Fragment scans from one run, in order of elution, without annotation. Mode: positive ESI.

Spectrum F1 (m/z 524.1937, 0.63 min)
| m/z | rel. int. |
|---|---|
| 251.1506 | 999 |
| 416.1967 | 932 |
| 416.2984 | 417 |
| 303.1125 | 207 |
| 417.2000 | 151 |
| 352.1983 | 145 |
| 234.1241 | 138 |
| 398.1863 | 109 |
| 166.0613 | 94 |
| 252.1543 | 84 |
| 334.1878 | 78 |
| 223.1556 | 66 |
| 110.0714 | 56 |
| 313.0968 | 52 |
| 166.0535 | 42 |

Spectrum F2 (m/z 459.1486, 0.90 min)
| m/z | rel. int. |
|---|---|
| 375.1047 | 999 |
| 280.0675 | 155 |
| 405.1152 | 140 |
| 376.1076 | 109 |
| 374.1467 | 107 |
| 310.1481 | 103 |
| 423.1256 | 102 |
| 441.1363 | 91 |
| 152.0708 | 79 |
| 234.0797 | 75 |
| 309.1447 | 70 |
| 186.0585 | 67 |
| 187.1079 | 65 |
| 297.0942 | 60 |
| 186.0762 | 57 |
| 214.0535 | 42 |
| 198.0585 | 42 |
| 164.0708 | 41 |
| 138.0551 | 40 |

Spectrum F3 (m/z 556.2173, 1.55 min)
| m/z | rel. int. |
|---|---|
| 472.1753 | 999 |
| 311.1425 | 227 |
| 473.1784 | 141 |
| 234.0796 | 137 |
| 339.1377 | 129 |
| 502.1856 | 107 |
| 216.1056 | 97 |
| 341.1532 | 85 |
| 377.1381 | 70 |
| 198.0584 | 69 |
| 359.1638 | 62 |
| 333.0536 | 47 |
| 361.0486 | 44 |

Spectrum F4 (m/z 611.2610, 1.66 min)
| m/z | rel. int. |
|---|---|
| 189.0872 | 999 |
| 311.1427 | 638 |
| 234.0798 | 591 |
| 339.1378 | 542 |
| 527.2173 | 453 |
| 341.1534 | 452 |
| 369.1484 | 264 |
| 359.1640 | 228 |
| 557.2283 | 168 |
| 252.0903 | 153 |
| 198.0585 | 120 |
| 387.1587 | 105 |
| 405.1691 | 97 |
| 377.1740 | 81 |
| 312.1453 | 69 |
| 528.2194 | 65 |
| 228.0694 | 59 |
| 340.1414 | 51 |
| 162.0764 | 49 |
| 539.2172 | 48 |
| 235.0834 | 43 |
| 166.0976 | 43 |

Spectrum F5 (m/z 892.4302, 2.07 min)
| m/z | rel. int. |
|---|---|
| 784.4318 | 999 |
| 442.2413 | 362 |
| 785.4351 | 206 |
| 766.4206 | 77 |

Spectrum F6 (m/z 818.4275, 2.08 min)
| m/z | rel. int. |
|---|---|
| 698.3840 | 999 |
| 484.2522 | 716 |
| 604.2949 | 450 |
| 818.4265 | 434 |
| 699.3875 | 221 |
| 485.2552 | 93 |
| 568.2737 | 76 |
| 782.4067 | 73 |
| 373.1729 | 52 |
| 800.4132 | 50 |
| 203.1026 | 46 |

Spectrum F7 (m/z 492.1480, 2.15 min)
| m/z | rel. int. |
|---|---|
| 152.0569 | 999 |
| 455.2584 | 128 |
| 407.2376 | 109 |
| 437.2479 | 57 |

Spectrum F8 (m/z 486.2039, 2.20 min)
| m/z | rel. int. |
|---|---|
| 166.0534 | 999 |
| 293.1627 | 299 |
| 185.1650 | 285 |
| 213.1599 | 231 |
| 378.2060 | 213 |
| 243.1342 | 158 |
| 265.1219 | 137 |
| 197.1285 | 109 |
| 321.1577 | 82 |
| 132.1020 | 48 |

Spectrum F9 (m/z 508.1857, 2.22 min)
| m/z | rel. int. |
|---|---|
| 400.1880 | 999 |
| 336.1896 | 262 |
| 401.1912 | 126 |
| 382.1775 | 78 |
| 300.0992 | 65 |
| 188.0353 | 56 |

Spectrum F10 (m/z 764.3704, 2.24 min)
| m/z | rel. int. |
|---|---|
| 656.3730 | 999 |
| 442.2411 | 582 |
| 657.3756 | 179 |
| 638.3624 | 95 |
| 443.2440 | 58 |

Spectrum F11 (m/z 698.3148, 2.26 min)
| m/z | rel. int. |
|---|---|
| 329.1498 | 999 |
| 303.1341 | 146 |
| 204.0980 | 113 |
| 122.0601 | 99 |
| 275.1029 | 98 |
| 330.1534 | 95 |
| 318.1815 | 94 |
| 247.1078 | 87 |
| 489.1981 | 60 |
| 532.2399 | 48 |
| 218.1179 | 45 |
| 470.2394 | 43 |
| 186.0874 | 42 |

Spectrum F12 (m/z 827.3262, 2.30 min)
| m/z | rel. int. |
|---|---|
| 277.0856 | 999 |
| 358.1435 | 806 |
| 215.1394 | 596 |
| 376.1541 | 504 |
| 337.1162 | 363 |
| 484.1518 | 347 |
| 259.0750 | 256 |
| 487.1862 | 240 |
| 505.1967 | 155 |
| 309.1212 | 113 |
| 118.0864 | 95 |
| 404.1484 | 94 |
| 491.2178 | 89 |
| 423.1873 | 87 |
| 249.0905 | 76 |
| 275.1060 | 69 |
| 359.1477 | 67 |
| 377.1582 | 64 |
| 183.1131 | 63 |
| 229.1185 | 62 |
| 455.1968 | 58 |
| 209.0925 | 57 |

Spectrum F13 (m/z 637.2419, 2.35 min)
| m/z | rel. int. |
|---|---|
| 251.1505 | 999 |
| 529.2442 | 499 |
| 382.1912 | 354 |
| 234.1239 | 163 |
| 416.1601 | 122 |
| 166.0613 | 93 |
| 530.2470 | 83 |
| 223.1556 | 81 |
| 426.1444 | 70 |
| 252.1544 | 65 |
| 511.2336 | 63 |
| 357.1773 | 59 |
| 279.1016 | 59 |
| 494.2072 | 56 |
| 110.0713 | 56 |
| 187.1078 | 51 |

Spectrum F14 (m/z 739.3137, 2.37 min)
| m/z | rel. int. |
|---|---|
| 455.1776 | 999 |
| 255.0977 | 384 |
| 326.1350 | 352 |
| 554.2463 | 247 |
| 437.1670 | 242 |
| 409.1718 | 137 |
| 456.1817 | 133 |
| 308.1242 | 123 |
| 196.0606 | 96 |
| 298.1401 | 95 |
| 201.1234 | 85 |
| 267.0976 | 84 |
| 229.1187 | 84 |
| 396.1409 | 83 |
| 237.0874 | 77 |
| 721.3038 | 55 |
| 508.2397 | 48 |
| 184.0604 | 48 |
| 438.1706 | 45 |
| 526.2493 | 40 |

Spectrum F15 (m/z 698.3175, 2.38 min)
| m/z | rel. int. |
|---|---|
| 329.1498 | 999 |
| 204.0981 | 132 |
| 303.1346 | 129 |
| 342.1777 | 118 |
| 245.1135 | 113 |
| 325.1511 | 109 |
| 122.0601 | 101 |
| 275.1027 | 92 |
| 318.1815 | 89 |
| 330.1528 | 80 |
| 247.1081 | 78 |
| 489.1974 | 68 |
| 228.1345 | 59 |
| 437.2501 | 55 |
| 218.1179 | 51 |
| 470.2413 | 50 |
| 532.2402 | 50 |
| 101.0711 | 43 |
| 324.1672 | 43 |
| 186.0875 | 42 |

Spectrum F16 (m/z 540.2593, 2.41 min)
| m/z | rel. int. |
|---|---|
| 456.2168 | 999 |
| 311.1426 | 322 |
| 339.1377 | 220 |
| 433.2198 | 194 |
| 234.0797 | 179 |
| 486.2277 | 165 |
| 457.2201 | 133 |
| 341.1533 | 125 |
| 359.1639 | 119 |
| 198.0584 | 86 |
| 361.1793 | 72 |
| 216.1055 | 68 |
| 323.1427 | 67 |
| 369.1481 | 57 |
| 312.1464 | 56 |
| 211.1443 | 51 |
| 340.1406 | 48 |
| 504.2381 | 47 |
| 455.2035 | 44 |
| 116.0707 | 43 |
| 468.2167 | 41 |
| 257.1496 | 41 |

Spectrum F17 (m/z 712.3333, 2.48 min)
| m/z | rel. int. |
|---|---|
| 329.1498 | 999 |
| 303.1338 | 139 |
| 330.1535 | 116 |
| 289.1186 | 110 |
| 122.0601 | 109 |
| 218.1134 | 106 |
| 261.1234 | 103 |
| 318.1815 | 73 |
| 484.2546 | 49 |
| 546.2547 | 46 |
| 503.2137 | 46 |
| 346.1763 | 41 |
| 501.2824 | 40 |

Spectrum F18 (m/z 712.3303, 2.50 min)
| m/z | rel. int. |
|---|---|
| 329.1500 | 999 |
| 303.1343 | 143 |
| 289.1188 | 140 |
| 122.0602 | 119 |
| 330.1534 | 116 |
| 261.1237 | 112 |
| 218.1135 | 111 |
| 318.1817 | 68 |
| 205.0972 | 59 |
| 174.1243 | 54 |
| 503.2130 | 52 |
| 546.2538 | 46 |
| 501.2832 | 40 |

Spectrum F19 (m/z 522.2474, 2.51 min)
| m/z | rel. int. |
|---|---|
| 279.1342 | 999 |
| 438.2045 | 364 |
| 323.1425 | 301 |
| 280.1377 | 269 |
| 477.2825 | 242 |
| 486.2244 | 228 |
| 371.1626 | 223 |
| 343.1678 | 223 |
| 234.0797 | 205 |
| 478.2857 | 148 |
| 232.1182 | 117 |
| 295.1476 | 105 |
| 215.1393 | 102 |
| 252.0902 | 99 |
| 364.1982 | 81 |
| 468.2132 | 77 |
| 335.1394 | 74 |
| 116.0707 | 74 |
| 353.1521 | 72 |
| 210.0585 | 68 |
| 439.2077 | 67 |
| 183.1241 | 59 |

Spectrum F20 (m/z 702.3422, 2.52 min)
| m/z | rel. int. |
|---|---|
| 658.3525 | 999 |
| 659.3554 | 236 |
| 428.1893 | 180 |
| 545.2683 | 155 |
| 411.1628 | 144 |
| 640.3421 | 85 |
| 630.3578 | 83 |
| 299.1466 | 63 |
| 317.1573 | 61 |
| 527.2573 | 56 |
| 282.1200 | 46 |

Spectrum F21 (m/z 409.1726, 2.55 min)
| m/z | rel. int. |
|---|---|
| 264.1346 | 999 |
| 292.1294 | 277 |
| 197.0922 | 180 |
| 320.1244 | 171 |
| 203.1028 | 118 |
| 265.1382 | 92 |
| 409.1751 | 59 |

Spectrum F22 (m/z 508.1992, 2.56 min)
| m/z | rel. int. |
|---|---|
| 251.1504 | 999 |
| 400.2016 | 760 |
| 287.1173 | 244 |
| 382.1910 | 215 |
| 234.1239 | 169 |
| 166.0612 | 112 |
| 401.2046 | 106 |
| 223.1555 | 80 |
| 252.1542 | 73 |
| 365.1644 | 73 |
| 297.1018 | 69 |
| 110.0713 | 59 |
| 269.1610 | 44 |

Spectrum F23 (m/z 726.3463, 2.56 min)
| m/z | rel. int. |
|---|---|
| 329.1499 | 999 |
| 303.1342 | 287 |
| 122.0601 | 111 |
| 232.1294 | 108 |
| 330.1532 | 102 |
| 275.1393 | 92 |
| 318.1816 | 74 |
| 205.0974 | 74 |
| 346.1769 | 52 |
| 218.1180 | 49 |
| 188.1394 | 48 |
| 172.0606 | 45 |
| 560.2711 | 41 |

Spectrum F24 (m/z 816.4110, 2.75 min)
| m/z | rel. int. |
|---|---|
| 772.4207 | 999 |
| 531.2780 | 639 |
| 405.2091 | 216 |
| 773.4241 | 183 |
| 283.1766 | 110 |
| 532.2789 | 92 |
| 643.3771 | 55 |
| 754.4072 | 46 |
| 524.3192 | 40 |

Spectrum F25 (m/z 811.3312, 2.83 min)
| m/z | rel. int. |
|---|---|
| 337.1162 | 999 |
| 215.1393 | 501 |
| 261.0906 | 341 |
| 309.1213 | 323 |
| 468.1568 | 240 |
| 229.1185 | 158 |
| 183.1130 | 114 |
| 104.0529 | 112 |
| 342.1486 | 97 |
| 118.0863 | 88 |
| 392.1585 | 79 |
| 211.1079 | 77 |
| 201.1234 | 70 |
| 338.1194 | 64 |
| 360.1591 | 58 |
| 319.1057 | 56 |
| 326.1713 | 51 |
| 489.2020 | 48 |
| 291.1107 | 47 |
| 388.1541 | 45 |
| 244.0641 | 43 |
| 209.0923 | 41 |

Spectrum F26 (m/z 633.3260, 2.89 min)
| m/z | rel. int. |
|---|---|
| 229.1550 | 999 |
| 334.1400 | 426 |
| 120.0809 | 262 |
| 219.1131 | 113 |
| 191.1180 | 75 |
| 230.1589 | 57 |
| 300.1920 | 55 |
| 377.1825 | 54 |
| 405.1777 | 46 |
| 335.1436 | 45 |

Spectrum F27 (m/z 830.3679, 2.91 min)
| m/z | rel. int. |
|---|---|
| 293.1250 | 999 |
| 421.1833 | 653 |
| 265.1298 | 468 |
| 404.1569 | 379 |
| 520.2514 | 349 |
| 276.0980 | 170 |
| 229.1184 | 163 |
| 296.1975 | 117 |
| 625.3202 | 82 |
| 294.1283 | 80 |
| 357.1772 | 75 |
| 201.1239 | 64 |
| 228.1343 | 64 |
| 200.1391 | 64 |
| 422.1862 | 62 |
| 339.1667 | 60 |
| 626.3228 | 56 |
| 183.1129 | 50 |
| 521.2546 | 47 |
| 310.1513 | 47 |
| 458.2030 | 43 |
| 182.0814 | 41 |

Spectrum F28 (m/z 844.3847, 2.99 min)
| m/z | rel. int. |
|---|---|
| 279.1454 | 999 |
| 307.1403 | 882 |
| 435.1991 | 205 |
| 534.2672 | 139 |
| 418.1726 | 88 |
| 229.1186 | 82 |
| 357.1772 | 77 |
| 308.1439 | 72 |
| 254.1137 | 70 |
| 280.1490 | 67 |
| 293.1135 | 65 |
| 262.1189 | 58 |
| 339.1666 | 57 |
| 228.1347 | 57 |
| 520.2404 | 54 |
| 290.1137 | 50 |

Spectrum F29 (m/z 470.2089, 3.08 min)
| m/z | rel. int. |
|---|---|
| 185.1650 | 999 |
| 213.1599 | 851 |
| 293.1626 | 545 |
| 321.1577 | 132 |
| 150.0585 | 103 |
| 194.0942 | 88 |
| 249.1269 | 75 |
| 212.1048 | 59 |
| 186.1684 | 58 |
| 214.1635 | 57 |
| 294.1661 | 43 |

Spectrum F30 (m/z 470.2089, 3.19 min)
| m/z | rel. int. |
|---|---|
| 185.1650 | 999 |
| 213.1600 | 859 |
| 293.1628 | 542 |
| 321.1577 | 142 |
| 194.0943 | 93 |
| 150.0585 | 87 |
| 249.1271 | 86 |
| 211.1080 | 82 |
| 212.1048 | 61 |
| 214.1633 | 60 |
| 294.1661 | 59 |
| 186.1685 | 54 |
| 102.0552 | 43 |

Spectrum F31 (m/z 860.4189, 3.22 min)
| m/z | rel. int. |
|---|---|
| 420.1882 | 999 |
| 309.1562 | 724 |
| 437.2147 | 438 |
| 292.1295 | 431 |
| 264.1347 | 425 |
| 281.1613 | 289 |
| 392.1929 | 178 |
| 243.1342 | 139 |
| 421.1919 | 120 |
| 323.1356 | 118 |
| 550.2983 | 116 |
| 488.2504 | 111 |
| 293.1133 | 108 |
| 221.0923 | 104 |
| 505.2766 | 100 |
| 236.1396 | 98 |
| 326.1827 | 86 |
| 533.2706 | 85 |
| 451.1936 | 83 |
| 214.1553 | 80 |
| 295.1410 | 65 |
| 242.1502 | 64 |

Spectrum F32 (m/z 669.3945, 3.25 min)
| m/z | rel. int. |
|---|---|
| 558.3252 | 999 |
| 669.3936 | 403 |
| 559.3281 | 174 |
| 540.3144 | 160 |
| 328.1619 | 61 |
| 410.2039 | 48 |
| 512.3193 | 43 |

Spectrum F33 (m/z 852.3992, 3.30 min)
| m/z | rel. int. |
|---|---|
| 473.1884 | 999 |
| 455.1779 | 459 |
| 344.1460 | 380 |
| 273.1088 | 288 |
| 474.1917 | 162 |
| 264.1235 | 156 |
| 316.1508 | 154 |
| 122.0600 | 150 |
| 326.1346 | 144 |
| 572.2570 | 140 |
| 201.1233 | 112 |
| 255.0976 | 106 |
| 526.2511 | 94 |
| 544.2606 | 93 |
| 554.2467 | 83 |
| 456.1790 | 62 |
| 393.1406 | 60 |
| 744.2969 | 51 |
| 508.2402 | 41 |

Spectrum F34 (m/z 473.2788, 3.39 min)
| m/z | rel. int. |
|---|---|
| 261.1270 | 999 |
| 324.2285 | 729 |
| 185.1650 | 194 |
| 213.1599 | 142 |
| 325.2319 | 95 |
| 262.1306 | 73 |
| 170.0965 | 45 |

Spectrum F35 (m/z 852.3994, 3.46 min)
| m/z | rel. int. |
|---|---|
| 455.1776 | 999 |
| 554.2459 | 386 |
| 326.1349 | 340 |
| 255.0977 | 248 |
| 437.1671 | 198 |
| 456.1808 | 108 |
| 409.1721 | 103 |
| 264.1233 | 79 |
| 396.1403 | 76 |
| 298.1399 | 72 |
| 267.0979 | 65 |
| 508.2408 | 63 |
| 308.1245 | 62 |
| 196.0605 | 62 |
| 526.2509 | 58 |
| 555.2491 | 52 |
| 122.0601 | 51 |
| 553.2628 | 50 |
| 536.2351 | 45 |
| 237.0874 | 42 |

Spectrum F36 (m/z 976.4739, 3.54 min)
| m/z | rel. int. |
|---|---|
| 932.4840 | 999 |
| 751.4099 | 466 |
| 933.4869 | 274 |
| 640.3419 | 211 |
| 428.1892 | 175 |
| 510.2308 | 110 |
| 752.4135 | 104 |
| 411.1626 | 89 |
| 612.3470 | 76 |
| 723.4151 | 74 |
| 527.2578 | 70 |
| 914.4747 | 64 |
| 904.4909 | 60 |
| 707.4216 | 41 |

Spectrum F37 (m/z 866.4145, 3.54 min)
| m/z | rel. int. |
|---|---|
| 469.1933 | 999 |
| 340.1506 | 411 |
| 568.2614 | 373 |
| 269.1134 | 339 |
| 451.1826 | 200 |
| 470.1966 | 131 |
| 264.1232 | 115 |
| 423.1877 | 113 |
| 210.0762 | 91 |
| 281.1135 | 77 |
| 322.1399 | 70 |
| 569.2648 | 66 |
| 122.0601 | 64 |
| 251.1029 | 60 |
| 540.2666 | 58 |
| 567.2776 | 55 |
| 522.2560 | 55 |
| 550.2500 | 52 |
| 410.1560 | 52 |
| 312.1554 | 50 |
| 221.1287 | 45 |

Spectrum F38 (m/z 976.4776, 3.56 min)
| m/z | rel. int. |
|---|---|
| 932.4839 | 999 |
| 751.4099 | 469 |
| 933.4865 | 286 |
| 640.3427 | 228 |
| 428.1902 | 181 |
| 752.4134 | 132 |
| 510.2303 | 121 |
| 527.2568 | 85 |
| 904.4863 | 81 |
| 411.1618 | 80 |
| 612.3452 | 77 |
| 293.1495 | 67 |
| 707.4204 | 65 |
| 723.4158 | 56 |
| 932.3937 | 56 |
| 734.3826 | 55 |
| 914.4735 | 50 |

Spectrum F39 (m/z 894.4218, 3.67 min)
| m/z | rel. int. |
|---|---|
| 428.1783 | 999 |
| 472.1678 | 756 |
| 293.1499 | 519 |
| 373.0993 | 317 |
| 329.1096 | 287 |
| 444.1727 | 222 |
| 541.2616 | 218 |
| 652.3295 | 199 |
| 696.3199 | 179 |
| 400.1837 | 176 |
| 585.2515 | 151 |
| 225.1599 | 125 |
| 429.1821 | 102 |
| 473.1716 | 94 |
| 357.1082 | 67 |
| 382.1727 | 63 |
| 208.1334 | 62 |
| 410.1671 | 61 |
| 523.2507 | 58 |
| 200.0665 | 57 |
| 122.0601 | 55 |
| 468.1401 | 53 |

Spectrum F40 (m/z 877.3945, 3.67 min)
| m/z | rel. int. |
|---|---|
| 428.1780 | 999 |
| 472.1680 | 710 |
| 293.1497 | 570 |
| 373.0993 | 511 |
| 329.1095 | 470 |
| 400.1833 | 317 |
| 444.1731 | 255 |
| 553.2385 | 222 |
| 541.2618 | 135 |
| 225.1598 | 112 |
| 208.1334 | 108 |
| 652.3303 | 102 |
| 429.1812 | 99 |
| 382.1724 | 95 |
| 410.1676 | 93 |
| 585.2519 | 81 |
| 244.0565 | 79 |
| 473.1715 | 68 |
| 200.0666 | 65 |
| 426.1613 | 58 |
| 374.1027 | 56 |
| 696.3181 | 48 |

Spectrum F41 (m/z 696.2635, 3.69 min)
| m/z | rel. int. |
|---|---|
| 173.1075 | 999 |
| 308.0879 | 327 |
| 379.1253 | 315 |
| 280.0930 | 303 |
| 201.1024 | 202 |
| 174.1108 | 68 |
| 293.1497 | 51 |
| 122.0600 | 48 |
| 380.1277 | 40 |

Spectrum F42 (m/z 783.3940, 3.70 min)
| m/z | rel. int. |
|---|---|
| 122.0601 | 999 |
| 293.1498 | 628 |
| 339.2030 | 357 |
| 340.1871 | 345 |
| 378.1662 | 222 |
| 241.1185 | 161 |
| 489.2351 | 136 |
| 228.1344 | 113 |
| 374.2078 | 112 |
| 350.1714 | 100 |
| 218.1178 | 74 |
| 225.1600 | 67 |
| 294.1535 | 58 |
| 602.3191 | 53 |
| 357.1813 | 48 |
| 574.3238 | 48 |
| 249.1236 | 47 |

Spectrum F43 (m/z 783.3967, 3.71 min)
| m/z | rel. int. |
|---|---|
| 122.0601 | 999 |
| 293.1498 | 670 |
| 339.2031 | 318 |
| 340.1872 | 280 |
| 378.1661 | 208 |
| 241.1185 | 167 |
| 489.2350 | 120 |
| 228.1345 | 115 |
| 374.2079 | 105 |
| 225.1599 | 74 |
| 350.1712 | 68 |
| 334.1401 | 68 |
| 294.1535 | 62 |
| 218.1180 | 47 |
| 357.1812 | 45 |
| 378.1303 | 45 |
| 208.1333 | 44 |
| 491.2489 | 43 |
| 249.1233 | 42 |
| 306.1452 | 41 |

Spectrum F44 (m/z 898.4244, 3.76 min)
| m/z | rel. int. |
|---|---|
| 493.2044 | 999 |
| 122.0601 | 541 |
| 293.1497 | 471 |
| 476.1787 | 338 |
| 588.2675 | 290 |
| 326.1352 | 285 |
| 475.1852 | 281 |
| 492.1922 | 245 |
| 422.1675 | 234 |
| 491.1889 | 204 |
| 430.1728 | 175 |
| 405.1410 | 171 |
| 606.2878 | 169 |
| 717.3550 | 157 |
| 325.1505 | 136 |
| 344.1450 | 123 |
| 291.1085 | 110 |
| 208.1337 | 107 |
| 560.2776 | 102 |
| 589.2689 | 98 |
| 276.0977 | 94 |
| 494.2067 | 93 |

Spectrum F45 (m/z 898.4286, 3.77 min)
| m/z | rel. int. |
|---|---|
| 493.2046 | 999 |
| 122.0601 | 549 |
| 293.1497 | 487 |
| 492.1921 | 418 |
| 491.1887 | 352 |
| 476.1778 | 334 |
| 326.1352 | 297 |
| 475.1848 | 280 |
| 588.2673 | 267 |
| 291.1086 | 235 |
| 422.1671 | 197 |
| 606.2870 | 182 |
| 717.3566 | 168 |
| 494.2074 | 154 |
| 405.1409 | 148 |
| 430.1719 | 134 |
| 420.1516 | 119 |
| 344.1453 | 113 |
| 292.1122 | 110 |
| 208.1333 | 101 |
| 325.1508 | 98 |
| 421.1547 | 89 |

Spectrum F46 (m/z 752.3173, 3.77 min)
| m/z | rel. int. |
|---|---|
| 235.1191 | 999 |
| 644.3195 | 907 |
| 350.1825 | 806 |
| 529.2559 | 424 |
| 645.3224 | 244 |
| 207.1242 | 229 |
| 501.2613 | 150 |
| 253.1297 | 117 |
| 530.2589 | 91 |
| 166.0612 | 90 |
| 351.1859 | 86 |
| 295.1443 | 73 |
| 387.1818 | 65 |
| 236.1229 | 63 |
| 110.0713 | 61 |
| 392.1972 | 46 |
| 547.2662 | 45 |

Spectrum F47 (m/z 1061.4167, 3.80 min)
| m/z | rel. int. |
|---|---|
| 580.2254 | 999 |
| 454.2088 | 430 |
| 328.1142 | 356 |
| 491.1776 | 307 |
| 437.1829 | 262 |
| 562.2150 | 180 |
| 581.2283 | 142 |
| 463.1823 | 136 |
| 445.1721 | 103 |
| 483.1726 | 82 |
| 213.0873 | 67 |
| 394.1242 | 61 |
| 366.1298 | 43 |

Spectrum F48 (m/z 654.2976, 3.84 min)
| m/z | rel. int. |
|---|---|
| 267.0978 | 999 |
| 424.1353 | 270 |
| 295.0927 | 175 |
| 249.0873 | 88 |
| 268.1014 | 68 |
| 120.0809 | 45 |

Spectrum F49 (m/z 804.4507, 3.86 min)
| m/z | rel. int. |
|---|---|
| 183.1494 | 999 |
| 211.1443 | 969 |
| 279.1705 | 603 |
| 413.2034 | 565 |
| 358.2129 | 545 |
| 489.3072 | 407 |
| 326.1714 | 376 |
| 526.2875 | 331 |
| 498.2926 | 278 |
| 298.1037 | 252 |
| 298.1762 | 230 |
| 316.1504 | 202 |
| 120.0808 | 201 |
| 673.3561 | 198 |
| 298.1400 | 177 |
| 473.2408 | 148 |
| 427.2193 | 137 |
| 213.0872 | 129 |
| 384.2127 | 129 |
| 310.2127 | 102 |
| 314.1353 | 95 |
| 247.1447 | 91 |

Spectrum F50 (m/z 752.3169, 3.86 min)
| m/z | rel. int. |
|---|---|
| 235.1192 | 999 |
| 644.3197 | 964 |
| 350.1826 | 819 |
| 529.2562 | 481 |
| 645.3227 | 270 |
| 207.1243 | 244 |
| 501.2611 | 156 |
| 530.2589 | 93 |
| 253.1297 | 92 |
| 295.1445 | 91 |
| 387.1819 | 80 |
| 236.1230 | 73 |
| 166.0612 | 73 |
| 351.1864 | 72 |
| 110.0713 | 64 |
| 547.2673 | 56 |
| 243.0978 | 46 |
| 120.0809 | 43 |
| 392.1962 | 43 |

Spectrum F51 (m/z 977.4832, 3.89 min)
| m/z | rel. int. |
|---|---|
| 455.1776 | 999 |
| 554.2462 | 973 |
| 667.3304 | 596 |
| 326.1349 | 280 |
| 572.2568 | 232 |
| 293.1498 | 190 |
| 437.1669 | 189 |
| 536.2358 | 145 |
| 555.2497 | 144 |
| 668.3336 | 126 |
| 225.1600 | 115 |
| 255.0978 | 115 |
| 526.2509 | 102 |
| 473.1884 | 96 |
| 456.1809 | 83 |
| 621.3253 | 82 |
| 796.4103 | 82 |
| 649.3204 | 80 |
| 778.3981 | 74 |
| 508.2410 | 73 |
| 344.1458 | 61 |
| 685.3410 | 53 |

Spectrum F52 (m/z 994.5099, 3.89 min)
| m/z | rel. int. |
|---|---|
| 554.2462 | 999 |
| 667.3304 | 882 |
| 455.1778 | 844 |
| 572.2565 | 331 |
| 326.1350 | 294 |
| 796.4091 | 273 |
| 293.1496 | 221 |
| 778.3983 | 163 |
| 668.3336 | 162 |
| 536.2352 | 159 |
| 225.1599 | 136 |
| 555.2490 | 135 |
| 649.3192 | 119 |
| 685.3411 | 106 |
| 437.1685 | 106 |
| 526.2484 | 104 |
| 621.3270 | 99 |
| 255.0974 | 97 |
| 456.1805 | 87 |
| 473.1873 | 74 |
| 298.1402 | 73 |
| 396.2250 | 62 |

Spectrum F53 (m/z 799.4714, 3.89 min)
| m/z | rel. int. |
|---|---|
| 263.1393 | 999 |
| 327.2029 | 763 |
| 325.1873 | 728 |
| 424.2558 | 565 |
| 183.1494 | 473 |
| 339.1666 | 430 |
| 297.1924 | 362 |
| 509.3449 | 345 |
| 212.1032 | 263 |
| 407.2292 | 256 |
| 213.1599 | 247 |
| 520.3134 | 245 |
| 308.1606 | 203 |
| 395.2656 | 178 |
| 537.3397 | 156 |
| 185.1649 | 141 |
| 211.1443 | 139 |
| 438.2714 | 122 |
| 492.3182 | 122 |
| 396.2610 | 92 |
| 322.1400 | 86 |
| 324.2285 | 81 |

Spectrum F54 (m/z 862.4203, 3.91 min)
| m/z | rel. int. |
|---|---|
| 413.2035 | 999 |
| 358.1248 | 564 |
| 457.1931 | 546 |
| 314.1348 | 521 |
| 293.1497 | 470 |
| 185.0922 | 220 |
| 429.1985 | 198 |
| 385.2086 | 175 |
| 229.0822 | 139 |
| 526.2872 | 137 |
| 637.3561 | 99 |
| 414.2066 | 92 |
| 225.1602 | 92 |
| 208.1335 | 91 |
| 458.1963 | 63 |
| 367.1977 | 63 |
| 395.1930 | 57 |
| 411.1880 | 56 |
| 570.2789 | 54 |
| 508.2763 | 54 |
| 428.1795 | 52 |
| 472.1674 | 48 |

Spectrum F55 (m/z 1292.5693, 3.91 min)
| m/z | rel. int. |
|---|---|
| 676.2946 | 999 |
| 412.1350 | 993 |
| 436.2193 | 920 |
| 382.1248 | 848 |
| 122.0601 | 843 |
| 437.2024 | 659 |
| 499.2039 | 649 |
| 400.1357 | 606 |
| 419.1920 | 549 |
| 561.1830 | 547 |
| 720.2839 | 509 |
| 293.1500 | 465 |
| 738.2948 | 422 |
| 586.2508 | 402 |
| 498.2207 | 377 |
| 191.0817 | 361 |
| 621.2157 | 345 |
| 481.1928 | 306 |
| 658.2841 | 304 |
| 320.1248 | 300 |
| 699.3349 | 288 |
| 675.3110 | 277 |

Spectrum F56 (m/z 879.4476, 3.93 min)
| m/z | rel. int. |
|---|---|
| 413.2033 | 999 |
| 484.2043 | 676 |
| 293.1497 | 572 |
| 286.1399 | 571 |
| 457.1932 | 555 |
| 502.2151 | 346 |
| 217.0819 | 328 |
| 358.1244 | 299 |
| 314.1354 | 292 |
| 526.2884 | 264 |
| 385.2086 | 256 |
| 570.2778 | 255 |
| 597.2878 | 235 |
| 371.2280 | 206 |
| 637.3533 | 205 |
| 429.1988 | 200 |
| 330.1664 | 177 |
| 312.1557 | 176 |
| 681.3445 | 170 |
| 615.3011 | 166 |
| 201.1235 | 155 |
| 213.1600 | 132 |

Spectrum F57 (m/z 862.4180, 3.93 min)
| m/z | rel. int. |
|---|---|
| 413.2035 | 999 |
| 358.1248 | 637 |
| 457.1933 | 580 |
| 293.1497 | 527 |
| 314.1346 | 474 |
| 429.1985 | 263 |
| 185.0921 | 246 |
| 385.2084 | 223 |
| 229.0819 | 167 |
| 414.2064 | 132 |
| 637.3564 | 113 |
| 291.1087 | 104 |
| 526.2869 | 104 |
| 208.1333 | 96 |
| 225.1601 | 91 |
| 458.1962 | 84 |
| 508.2759 | 78 |
| 201.1236 | 72 |
| 480.2822 | 69 |
| 261.1270 | 65 |
| 570.2775 | 62 |
| 428.1766 | 57 |

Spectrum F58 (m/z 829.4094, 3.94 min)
| m/z | rel. int. |
|---|---|
| 307.1403 | 999 |
| 279.1454 | 836 |
| 406.2088 | 590 |
| 243.1342 | 323 |
| 215.1392 | 141 |
| 293.1134 | 115 |
| 308.1437 | 84 |
| 407.2126 | 60 |
| 254.1136 | 60 |
| 280.1493 | 56 |
| 519.2933 | 46 |

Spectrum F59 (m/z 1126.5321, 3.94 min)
| m/z | rel. int. |
|---|---|
| 572.2562 | 999 |
| 473.1881 | 853 |
| 571.2726 | 386 |
| 344.1454 | 296 |
| 544.2620 | 233 |
| 455.1775 | 216 |
| 554.2448 | 196 |
| 721.3042 | 194 |
| 273.1081 | 147 |
| 293.1497 | 136 |
| 553.2624 | 123 |
| 573.2607 | 119 |
| 316.1509 | 109 |
| 526.2510 | 103 |
| 122.0602 | 97 |
| 474.1923 | 84 |
| 675.2982 | 77 |
| 536.2354 | 64 |
| 374.2065 | 63 |
| 225.1599 | 62 |
| 834.3884 | 62 |
| 357.1813 | 56 |

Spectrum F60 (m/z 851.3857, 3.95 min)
| m/z | rel. int. |
|---|---|
| 743.3878 | 999 |
| 235.1191 | 931 |
| 449.2509 | 626 |
| 529.2559 | 602 |
| 744.3907 | 310 |
| 207.1242 | 267 |
| 215.1392 | 228 |
| 501.2610 | 213 |
| 530.2590 | 115 |
| 387.1817 | 95 |
| 166.0612 | 94 |
| 450.2539 | 82 |
| 110.0713 | 71 |
| 352.1981 | 66 |
| 295.1442 | 66 |
| 725.3779 | 65 |
| 362.1823 | 59 |
| 236.1229 | 52 |
| 262.1552 | 44 |
| 431.2401 | 44 |
| 626.3082 | 43 |
| 285.1346 | 41 |

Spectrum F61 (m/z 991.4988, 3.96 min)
| m/z | rel. int. |
|---|---|
| 469.1933 | 999 |
| 568.2615 | 910 |
| 681.3457 | 584 |
| 340.1506 | 399 |
| 586.2717 | 218 |
| 269.1133 | 200 |
| 451.1827 | 189 |
| 293.1497 | 177 |
| 550.2509 | 125 |
| 569.2647 | 111 |
| 682.3489 | 103 |
| 358.1610 | 101 |
| 225.1599 | 98 |
| 663.3347 | 93 |
| 522.2559 | 89 |
| 470.1966 | 87 |
| 487.2038 | 86 |
| 635.3406 | 80 |
| 540.2665 | 76 |
| 810.4247 | 74 |
| 792.4154 | 63 |
| 423.1877 | 61 |

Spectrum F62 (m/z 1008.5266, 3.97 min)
| m/z | rel. int. |
|---|---|
| 568.2615 | 999 |
| 469.1935 | 847 |
| 681.3454 | 808 |
| 340.1505 | 374 |
| 586.2720 | 237 |
| 293.1496 | 236 |
| 810.4251 | 207 |
| 682.3488 | 159 |
| 451.1828 | 158 |
| 792.4139 | 153 |
| 569.2656 | 143 |
| 269.1130 | 136 |
| 550.2508 | 128 |
| 699.3571 | 105 |
| 358.1608 | 101 |
| 487.2037 | 97 |
| 663.3356 | 95 |
| 225.1598 | 90 |
| 470.1957 | 85 |
| 635.3411 | 82 |
| 522.2545 | 75 |
| 540.2662 | 70 |

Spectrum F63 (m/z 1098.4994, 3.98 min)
| m/z | rel. int. |
|---|---|
| 594.2047 | 999 |
| 550.2147 | 720 |
| 649.2838 | 506 |
| 293.1134 | 453 |
| 258.1086 | 323 |
| 293.1492 | 220 |
| 337.1037 | 217 |
| 577.1777 | 213 |
| 693.2738 | 212 |
| 465.1621 | 198 |
| 357.1772 | 186 |
| 421.1732 | 186 |
| 225.1600 | 172 |
| 182.0815 | 151 |
| 595.2093 | 138 |
| 208.1331 | 136 |
| 551.2169 | 119 |
| 533.1890 | 100 |
| 650.2863 | 91 |
| 240.0981 | 82 |
| 448.1354 | 80 |
| 762.3677 | 76 |

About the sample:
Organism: Tumebacillus sp. BK434
Acquired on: Q Exactive
Preparation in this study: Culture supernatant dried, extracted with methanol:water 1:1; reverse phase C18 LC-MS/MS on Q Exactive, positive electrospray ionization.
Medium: R2A
Method: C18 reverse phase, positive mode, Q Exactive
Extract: methanol-water (1:1)
Strain: Tumebacillus sp. BK434
Material: culture supernatant
Study: Populus trees 153 microbial isolates
Tags: Populus tree, Plant-microbiome
